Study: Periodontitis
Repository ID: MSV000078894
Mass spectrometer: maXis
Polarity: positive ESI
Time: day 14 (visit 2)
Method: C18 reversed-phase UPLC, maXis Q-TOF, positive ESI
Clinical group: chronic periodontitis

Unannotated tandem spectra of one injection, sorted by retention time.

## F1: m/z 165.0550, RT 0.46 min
103.055:254 104.057:100 107.048:67 120.081:999 121.087:100 123.045:98 125.985:40 131.050:86 137.137:63 139.086:60 147.049:36 149.059:47

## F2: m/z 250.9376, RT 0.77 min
97.973:74 115.039:70 136.062:278 142.883:69 147.045:53 158.928:124 162.971:55 164.933:70 165.052:105 167.918:124 168.920:70 172.968:76 180.923:57 182.081:74 185.924:63 193.921:82 194.909:92 195.906:59 198.934:180 200.947:146 203.929:159 204.032:59 207.109:75 212.929:92 214.924:69 216.942:450 221.927:66 222.044:117 223.062:58 230.934:113 231.940:66 234.952:999 234.993:63 235.951:83 239.944:82 248.942:127

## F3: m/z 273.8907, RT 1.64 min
134.941:96 152.954:118 162.941:136 180.950:202 185.902:77 194.910:76 198.930:400 199.927:123 203.942:72 204.931:107 212.922:126 214.918:189 216.942:699 217.946:127 222.931:72 224.926:80 225.069:75 228.947:80 230.929:84 231.934:88 232.927:153 233.914:76 234.953:999 235.952:173 239.937:131 241.969:76 242.904:139 243.934:96 248.947:105 250.936:96 252.957:131 254.917:90 257.968:307 269.917:172 270.922:83 272.016:81

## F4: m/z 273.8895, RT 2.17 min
75.038:70 140.916:56 152.954:65 158.927:55 170.923:67 180.949:116 183.936:65 188.063:46 198.932:261 200.894:63 203.907:59 212.922:165 214.919:111 216.866:63 216.903:54 216.941:344 217.940:94 230.901:50 230.936:46 232.925:91 233.144:82 233.936:47 234.952:999 235.952:89 246.766:63 248.943:66 250.940:152 252.963:201 254.901:50 256.920:56 257.970:218 261.929:52 262.916:72 266.197:51 269.916:110 270.918:106

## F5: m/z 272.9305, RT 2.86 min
115.924:77 128.946:81 134.945:115 156.886:109 158.924:105 176.940:61 198.780:72 198.931:301 203.915:76 210.945:81 214.918:218 216.941:401 221.927:77 228.930:66 230.931:128 230.964:73 231.926:72 232.928:183 234.952:999 236.069:82 238.912:77 239.936:85 240.064:81 242.914:80 244.942:61 248.928:59 249.939:75 250.915:118 251.911:135 252.895:75 252.969:134 254.914:100 257.968:269 260.914:115 261.928:76 269.916:133

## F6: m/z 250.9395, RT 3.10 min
47.066:77 117.982:63 129.101:42 140.914:44 145.953:70 149.906:50 154.955:65 162.939:52 172.970:113 181.967:65 182.938:148 184.927:64 185.928:91 191.943:156 194.933:61 198.930:303 199.925:53 200.945:59 203.910:51 208.943:113 209.954:83 210.762:71 210.929:110 212.914:85 214.921:112 216.942:400 226.955:43 230.785:64 230.926:105 231.106:60 234.951:999 235.955:81 239.937:127 242.947:69

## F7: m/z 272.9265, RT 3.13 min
120.083:89 143.076:57 144.083:237 158.928:84 166.087:89 178.135:74 188.905:71 191.940:56 194.914:64 197.096:63 198.931:162 199.075:53 203.910:63 210.932:97 211.971:80 214.917:83 215.883:55 216.943:428 232.931:76 233.929:71 234.952:999 238.916:55 239.110:71 239.952:79 241.734:72 243.900:55 246.925:68 248.905:64 251.906:108 252.963:238 253.923:53 257.970:146 260.911:56 261.056:63 261.908:65 269.924:183

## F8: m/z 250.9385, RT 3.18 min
144.915:90 164.926:71 167.920:143 173.931:72 182.932:71 184.970:106 185.935:79 191.018:82 191.945:112 194.912:64 196.916:61 198.929:256 199.932:78 200.946:174 202.899:80 202.951:124 205.772:97 206.938:80 208.937:64 210.960:90 212.929:78 214.915:165 214.940:78 216.942:598 217.936:63 221.931:78 222.944:94 223.763:72 223.948:72 227.948:65 230.930:170 234.953:999 235.944:78 239.934:65 241.150:83 248.936:95

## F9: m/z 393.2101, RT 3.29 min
116.074:83 120.084:112 149.045:85 162.094:119 166.086:117 185.162:128 186.089:203 195.066:91 234.114:141 243.135:93 249.129:123 249.156:156 249.869:97 277.117:144 308.917:85 314.850:135 318.296:92 323.866:88 341.147:132 350.869:161 351.891:84 354.887:184 355.882:112 359.162:137 359.876:160 360.158:108 361.727:107 361.889:89 362.020:91 364.893:87 367.885:92 368.884:103 372.897:95 377.176:139 377.902:149 393.211:999

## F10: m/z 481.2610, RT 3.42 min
129.103:79 136.074:89 166.063:79 225.117:76 279.135:188 280.134:92 281.123:91 346.846:81 350.876:76 354.956:80 356.351:80 374.872:80 386.191:76 388.375:76 393.349:84 398.121:79 406.849:105 412.460:79 416.151:81 417.345:91 419.864:81 424.837:76 425.469:76 425.855:75 426.848:77 428.250:84 431.487:83 434.802:89 439.192:76 449.222:91 449.323:76 473.244:91 474.227:79 478.450:85 478.759:89 481.265:999

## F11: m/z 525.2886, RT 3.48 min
93.047:51 120.081:113 129.103:65 234.096:51 262.146:50 277.091:50 286.134:50 304.029:55 337.158:50 375.196:60 377.675:56 380.114:62 387.174:55 412.272:57 415.210:51 422.843:50 423.816:50 427.489:50 431.953:49 435.797:55 438.196:60 439.950:53 440.948:60 444.127:55 445.092:53 447.255:55 451.445:50 457.828:61 459.041:51 465.793:52 474.825:60 489.804:50 492.832:71 512.278:51 513.976:50 525.286:999

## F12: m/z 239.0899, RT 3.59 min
130.071:50 150.918:69 161.051:56 164.068:70 170.939:68 178.915:63 179.922:56 185.924:107 200.928:57 202.965:109 213.928:108 218.912:68 218.942:53 221.944:68 222.949:76 231.948:64 236.849:75 236.948:77 239.089:999

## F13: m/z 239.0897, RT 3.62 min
131.005:127 134.943:129 137.039:202 150.957:167 151.962:88 155.006:108 160.073:121 164.931:136 168.009:134 168.926:85 173.131:148 182.940:140 184.940:125 185.927:127 193.945:163 198.010:142 200.020:79 200.947:92 203.946:140 212.922:123 218.941:106 222.941:98 228.962:136 231.945:98 232.936:213 236.948:90 239.089:999

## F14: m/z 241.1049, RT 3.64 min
117.038:88 134.943:105 170.976:78 172.977:80 176.121:88 179.940:106 180.927:59 190.922:126 193.948:67 202.957:76 207.912:76 208.931:125 212.926:60 216.088:78 219.923:80 230.928:78 232.936:56 234.890:78 234.949:68 239.089:218 241.107:999

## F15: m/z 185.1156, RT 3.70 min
47.929:83 97.960:86 106.963:161 115.969:170 116.968:107 120.945:82 124.974:188 125.984:60 127.944:136 133.979:999 134.939:112 134.977:83 138.966:107 142.984:457 152.956:78 154.956:91 156.964:52 163.963:83 166.955:56 172.965:90 173.970:80 174.984:76 176.076:80 182.973:52 185.117:249

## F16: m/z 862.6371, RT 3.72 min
136.076:50 159.089:57 160.101:35 285.308:30 486.102:27 513.229:28 814.900:26 828.866:32 844.977:26 845.877:30 847.152:46 850.364:30 850.875:43 852.863:41 853.891:35 854.136:60 854.391:43 854.649:28 854.902:36 855.128:31 855.746:30 856.892:29 857.003:29 857.138:35 858.397:31 859.047:26 859.850:36 860.112:28 860.362:38 860.540:33 860.622:60 860.885:444 861.136:999 862.642:143

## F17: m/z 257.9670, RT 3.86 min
106.960:76 115.969:162 124.976:76 133.987:84 134.942:72 140.916:61 142.985:69 158.930:124 161.051:82 168.033:56 172.972:61 173.885:77 185.916:84 186.937:88 198.931:498 200.927:166 212.924:70 214.922:146 216.940:556 217.936:113 218.938:144 228.929:86 229.932:90 230.934:150 232.931:122 232.956:57 234.950:999 236.946:278 237.948:67 239.936:78 242.947:89 248.940:72 250.941:132 252.957:164 253.952:59 255.954:73

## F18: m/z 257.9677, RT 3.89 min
97.959:81 124.973:78 129.111:73 133.979:129 134.940:105 154.967:87 158.929:209 162.956:78 163.955:81 164.923:70 166.928:84 172.968:133 173.961:75 174.891:72 186.929:76 191.941:71 192.913:67 195.914:92 196.965:80 198.931:538 199.935:80 200.924:138 212.923:115 214.916:143 216.939:358 217.941:157 218.937:171 230.937:105 234.951:999 235.947:148 236.945:652 237.948:91 248.146:91 251.924:77 252.952:228 253.972:82

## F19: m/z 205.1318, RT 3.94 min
106.966:73 116.984:57 120.958:54 124.978:58 125.969:63 131.003:58 133.979:219 135.938:84 135.989:64 136.949:56 138.926:59 138.964:188 140.921:58 142.986:87 144.000:58 154.957:67 155.922:92 156.975:138 162.972:56 163.963:82 164.922:59 166.958:80 172.977:56 174.984:87 175.947:58 177.923:62 178.121:683 179.961:65 182.150:62 183.952:53 184.969:216 193.057:57 194.962:63 196.132:74 200.952:55 205.132:999

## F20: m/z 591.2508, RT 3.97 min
178.121:71 183.039:47 205.133:236 206.130:62 207.093:28 216.038:40 284.160:47 380.227:42 409.109:999 410.112:263 410.858:40 411.105:111 412.188:36 427.129:76 428.084:37 428.130:42 494.923:50 510.797:40 533.739:40 546.277:28 554.803:30 589.267:32

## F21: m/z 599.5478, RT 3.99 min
140.146:184 213.120:47 216.053:58 230.125:45 348.298:137 361.149:60 374.305:78 416.824:59 423.256:66 446.200:60 460.404:56 461.396:72 461.426:46 483.465:65 486.431:152 487.452:51 510.822:52 520.447:51 538.435:58 541.775:52 560.747:68 563.047:60 596.234:66 599.545:999

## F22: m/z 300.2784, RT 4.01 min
139.076:63 139.126:69 140.143:395 141.145:78 158.933:64 171.129:149 172.971:66 179.904:61 194.904:94 209.148:140 212.920:175 230.929:120 231.927:96 234.916:72 235.168:105 235.922:76 240.892:69 248.942:133 249.922:66 251.920:119 257.249:61 257.887:67 263.734:250 264.900:68 266.924:71 269.925:62 270.916:85 272.883:117 275.190:87 276.200:64 276.935:70 277.859:72 283.065:62 286.144:70 286.956:70 300.278:999

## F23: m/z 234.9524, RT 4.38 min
116.016:84 122.973:91 150.960:84 151.067:98 155.920:123 158.930:145 162.921:81 164.928:85 167.918:83 168.973:126 177.915:81 178.929:77 182.939:158 186.922:183 191.940:144 198.928:220 199.926:127 200.946:292 201.070:94 202.154:81 202.960:129 204.923:80 208.928:112 210.960:81 212.920:83 212.965:178 214.926:97 216.942:192 217.162:115 222.946:104 223.955:84 229.962:104 230.931:160 231.952:102 232.927:123 234.954:999

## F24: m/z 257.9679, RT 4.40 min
115.978:80 133.981:146 140.917:151 142.980:73 143.035:81 158.930:228 163.968:75 171.979:76 173.945:86 188.938:76 194.911:135 194.950:79 195.931:84 198.930:255 199.908:128 199.932:101 200.927:182 205.054:78 208.927:194 211.086:76 213.922:160 214.919:138 216.941:452 218.934:79 219.133:75 220.936:143 225.909:80 232.932:94 234.951:999 235.932:94 235.953:93 236.947:279 243.944:80 250.948:123 252.958:144 254.954:156

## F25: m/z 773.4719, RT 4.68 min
129.104:336 136.074:358 159.095:245 189.066:245 227.174:837 231.151:426 247.145:505 249.159:253 258.164:219 260.135:215 261.161:422 267.236:264 270.183:501 276.172:219 292.162:999 298.155:245 304.171:275 315.181:313 345.206:283 361.259:260 371.237:238 372.224:253 374.242:682 390.245:279 400.217:222 417.248:475 439.231:219 474.358:324 502.331:290 603.447:245 631.417:230 647.390:313 665.403:377 718.826:219 744.617:215 773.467:671

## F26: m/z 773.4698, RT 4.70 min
129.103:119 183.146:79 199.181:85 219.149:87 227.180:73 231.146:82 233.161:130 247.146:176 267.246:81 286.158:73 292.167:142 298.155:78 304.171:88 312.227:81 315.179:135 360.224:77 362.256:64 389.250:67 399.238:113 414.245:59 417.256:76 434.261:61 439.237:55 444.229:67 462.261:59 483.321:54 488.332:54 516.302:56 518.338:58 544.271:67 559.679:54 561.316:64 637.401:59 665.400:58 674.393:94 773.472:999

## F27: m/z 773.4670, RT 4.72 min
120.083:112 129.102:344 130.109:143 132.083:177 159.093:238 170.065:137 183.151:157 185.161:144 213.138:141 213.163:166 219.148:126 247.144:345 261.162:183 270.152:111 276.177:157 286.157:116 292.167:202 298.158:332 304.170:105 312.223:114 315.181:402 360.226:326 385.233:104 403.233:126 414.267:127 432.306:122 433.219:115 462.240:115 488.325:169 516.310:103 518.327:147 543.288:126 587.382:129 646.439:147 711.661:114 773.470:999

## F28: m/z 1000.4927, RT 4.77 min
159.094:35 335.141:39 345.178:19 352.167:25 353.163:19 430.211:18 453.772:27 661.342:25 702.347:27 702.862:21 703.366:34 703.882:17 709.891:22 717.878:18 810.400:18 852.912:29 889.509:26 903.463:17 904.889:37 917.965:24 926.452:31 926.966:33 927.452:33 927.957:19 944.972:18 969.400:25 977.979:17 979.449:21 985.985:18 986.472:28 991.970:30 992.466:21 992.989:28 997.272:17 1000.493:999

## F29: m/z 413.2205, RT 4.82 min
130.066:86 170.060:80 212.110:89 242.090:96 251.137:78 262.156:78 265.146:77 280.886:69 292.145:58 306.184:122 310.889:65 320.197:88 325.163:72 332.866:61 342.250:85 348.701:77 349.191:61 351.864:54 359.858:80 364.437:68 366.875:106 368.880:149 369.867:92 370.879:146 388.889:138 389.359:77 389.890:133 390.888:54 393.877:90 396.856:65 402.448:82 411.299:54 413.220:999

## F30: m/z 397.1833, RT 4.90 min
212.921:44 214.935:57 230.934:67 260.925:72 273.850:63 275.865:48 291.845:58 292.891:60 293.880:61 320.880:47 321.383:61 327.883:46 329.880:53 330.376:59 330.888:63 336.890:43 339.104:57 340.868:61 341.866:41 348.878:82 352.856:65 354.883:85 355.881:62 356.879:46 357.855:92 359.880:76 360.869:43 361.874:43 362.893:85 366.876:58 371.882:68 372.894:97 377.901:188 378.890:66 395.258:41 397.183:999

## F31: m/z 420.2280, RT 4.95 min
128.056:41 130.067:49 234.136:43 245.098:43 249.900:41 254.135:41 264.153:48 282.159:40 297.097:89 301.342:42 313.221:62 319.863:52 330.379:47 334.790:45 338.189:41 341.702:41 341.865:44 346.168:50 347.680:44 348.140:44 348.206:40 350.872:47 354.173:43 359.873:41 360.872:68 362.905:57 368.895:60 370.851:56 372.851:43 381.924:41 396.245:41 397.719:46 400.388:46 400.898:45 412.718:46 420.228:999

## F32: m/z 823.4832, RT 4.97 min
315.107:74 497.231:74 627.155:96 697.656:84 795.507:66 821.184:84 823.485:999

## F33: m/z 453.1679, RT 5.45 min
135.093:62 149.096:34 214.917:61 215.890:40 271.898:40 302.316:42 310.930:41 318.306:45 319.894:46 320.882:42 321.365:40 322.357:49 327.892:40 336.822:33 342.898:41 355.356:42 359.871:44 360.847:40 374.831:64 374.877:47 378.835:44 388.894:34 394.849:56 395.228:46 396.835:76 396.866:37 396.879:33 405.850:40 407.346:39 414.860:162 418.844:50 432.861:47 433.873:35 446.846:44 450.797:36 453.170:999

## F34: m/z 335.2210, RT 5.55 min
134.950:78 145.066:80 180.981:75 236.100:82 236.868:92 258.894:322 260.897:88 261.912:145 268.920:132 275.908:92 276.909:692 277.911:97 278.904:109 282.905:72 286.902:117 289.890:68 290.896:177 291.895:142 292.906:77 294.919:999 295.923:136 296.917:134 298.918:86 299.931:104 300.890:129 303.890:70 308.908:121 312.929:410 313.208:76 313.932:98 316.904:141 317.940:104 319.891:80 322.875:77 330.939:72 335.218:454

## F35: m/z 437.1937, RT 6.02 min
253.921:92 263.901:81 300.889:137 314.852:88 316.848:88 328.218:88 328.823:81 332.858:85 334.868:84 338.876:77 342.846:296 346.844:66 348.857:66 350.873:141 351.881:66 352.905:95 353.342:92 354.847:85 358.821:79 359.129:63 360.868:85 368.885:138 377.199:76 378.873:253 379.881:101 396.150:80 396.884:97 398.866:116 409.846:79 412.846:67 414.896:107 416.844:67 418.847:83 432.883:71 434.878:70 437.193:999

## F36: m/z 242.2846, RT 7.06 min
116.936:46 156.918:56 180.128:61 181.999:53 189.139:62 193.946:61 198.135:58 199.932:51 203.922:51 205.948:54 210.915:54 221.928:147 230.932:140 231.932:52 232.932:54 237.069:56 239.927:77 242.284:999

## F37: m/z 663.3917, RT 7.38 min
58.076:60 185.040:39 339.292:86 340.298:35 347.097:156 348.103:81 402.277:33 501.337:54 502.354:41 503.315:38 504.304:33 594.607:61 602.752:54 628.770:38 660.389:33 663.397:999

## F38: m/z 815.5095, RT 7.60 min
184.080:47 245.150:52 624.767:55 703.746:51 815.507:999

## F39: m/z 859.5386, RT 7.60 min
556.785:82 627.738:85 777.645:81 859.537:999

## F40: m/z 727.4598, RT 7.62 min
120.967:31 184.075:69 368.885:46 580.993:47 592.424:58 626.572:48 638.722:57 644.719:36 727.461:999
